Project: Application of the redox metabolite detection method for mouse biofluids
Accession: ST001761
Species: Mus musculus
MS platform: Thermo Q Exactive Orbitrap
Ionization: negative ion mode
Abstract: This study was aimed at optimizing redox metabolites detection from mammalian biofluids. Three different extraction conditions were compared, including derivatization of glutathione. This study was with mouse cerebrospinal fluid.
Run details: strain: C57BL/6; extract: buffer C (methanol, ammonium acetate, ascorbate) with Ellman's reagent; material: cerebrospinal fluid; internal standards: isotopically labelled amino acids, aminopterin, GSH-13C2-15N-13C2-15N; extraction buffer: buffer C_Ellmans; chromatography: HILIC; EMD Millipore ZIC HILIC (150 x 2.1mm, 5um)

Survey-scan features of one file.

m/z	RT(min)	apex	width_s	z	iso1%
167.022	7.90	5.4e5	15	-	-
382.967	7.90	3.7e5	21	-	-
363.039	7.90	3.1e5	18	1	15
380.987	7.90	2.4e5	24	-	-
228.010	7.90	2.0e5	25	-	-
160.992	7.90	1.9e5	20	-	-
406.966	7.90	1.2e5	16	-	-
330.061	7.90	9.8e4	11	-	-
124.988	7.90	9.7e4	32	-	-
359.049	7.90	9.3e4	17	-	-
156.968	7.90	6.5e4	24	-	-
118.015	7.90	5.9e4	87	-	-
227.016	7.90	5.7e4	15	-	-
217.031	7.90	5.5e4	15	-	-
145.051	7.93	6.4e4	69	-	-
294.084	7.93	6.1e4	15	-	-
226.988	7.93	5.4e4	7	-	-
351.075	7.95	5.5e4	13	-	-
112.988	7.95	3.0e5	18	-	-
220.984	7.95	8.0e4	12	-	-
201.052	7.98	8.9e5	14	1	8
89.025	7.98	7.6e5	54	1	4
226.013	7.98	5.6e5	27	-	-
337.060	7.98	4.7e5	9	1	12
210.984	7.98	3.4e5	29	-	-
365.055	7.98	2.8e5	17	1	13
215.034	7.98	1.3e5	18	-	-
127.999	7.98	1.3e5	114	-	-
323.080	7.98	9.6e4	12	-	-
211.002	7.98	9.6e4	17	-	-
362.043	7.98	8.8e4	15	-	-
152.996	7.98	7.1e4	18	-	-
246.021	7.98	6.7e4	20	-	-
134.895	7.98	6.3e4	9	-	-
93.019	7.98	5.2e4	14	-	-
355.053	8.00	3.1e5	15	1	14
208.987	8.00	1.0e6	27	-	-
87.009	8.00	6.4e5	30	-	-
306.053	8.00	3.0e5	11	-	-
213.982	8.00	2.9e5	56	-	-
197.809	8.00	2.8e5	29	-	-
132.868	8.00	2.0e5	30	-	-
396.972	8.00	2.0e5	7	-	-
195.811	8.00	1.7e5	27	-	-
133.015	8.00	1.6e5	36	-	-
336.063	8.00	1.3e5	9	-	-
199.806	8.00	1.3e5	29	-	-
229.987	8.00	1.3e5	3	-	-
357.069	8.00	1.2e5	14	-	-
135.024	8.00	1.1e5	17	-	-
157.088	8.00	1.1e5	116	-	-
134.866	8.00	1.0e5	33	-	-
578.951	8.00	9.1e4	12	1	24
352.059	8.00	8.0e4	17	-	-
281.059	8.00	7.6e4	12	-	-
383.065	8.00	6.8e4	9	-	-
322.004	8.00	6.3e4	23	-	-
269.015	8.00	6.2e4	15	-	-
245.008	8.00	5.9e4	15	-	-
349.041	8.00	5.9e4	18	-	-
227.006	8.00	5.7e4	8	-	-
334.048	8.02	3.1e5	24	-	-
562.956	8.02	9.9e4	15	-	-
317.033	8.02	9.3e4	15	-	-
327.058	8.03	6.6e5	16	-	-
75.009	8.03	2.4e5	23	-	-
135.036	8.03	1.4e5	9	-	-
160.843	8.03	1.3e5	24	-	-
112.012	8.03	7.1e4	33	-	-
249.043	8.03	6.3e4	12	-	-
383.969	8.03	5.8e4	17	-	-
362.055	8.03	5.7e4	22	-	-
365.010	8.03	5.4e4	12	-	-
238.008	8.03	5.0e4	8	-	-
308.068	8.05	4.1e5	13	-	-
137.034	8.05	2.1e5	17	-	-
162.840	8.05	1.2e5	24	-	-
209.990	8.05	7.9e4	20	-	-
145.007	8.05	7.3e4	12	-	-
313.024	8.05	6.8e4	11	-	-
227.009	8.05	6.4e4	6	-	-
224.941	8.05	5.9e4	11	-	-
287.040	8.05	5.7e4	14	-	-
226.988	8.05	5.5e4	5	-	-
98.967	8.08	6.1e5	24	-	-
339.075	8.08	2.0e5	12	1	10
135.025	8.08	1.6e5	11	-	-
192.989	8.08	1.6e5	20	-	-
145.009	8.08	1.4e5	8	-	-
309.048	8.08	1.4e5	14	-	-
310.999	8.08	1.2e5	15	-	-
328.062	8.08	8.1e4	17	-	-
200.021	8.08	6.8e4	51	-	-
194.986	8.08	6.3e4	14	-	-
230.998	8.08	6.0e4	18	-	-
100.012	8.08	5.4e4	29	-	-
112.988	8.10	2.6e5	36	-	-
92.928	8.10	2.5e5	24	-	-
94.925	8.10	1.9e5	23	-	-
352.071	8.10	1.1e5	20	-	-
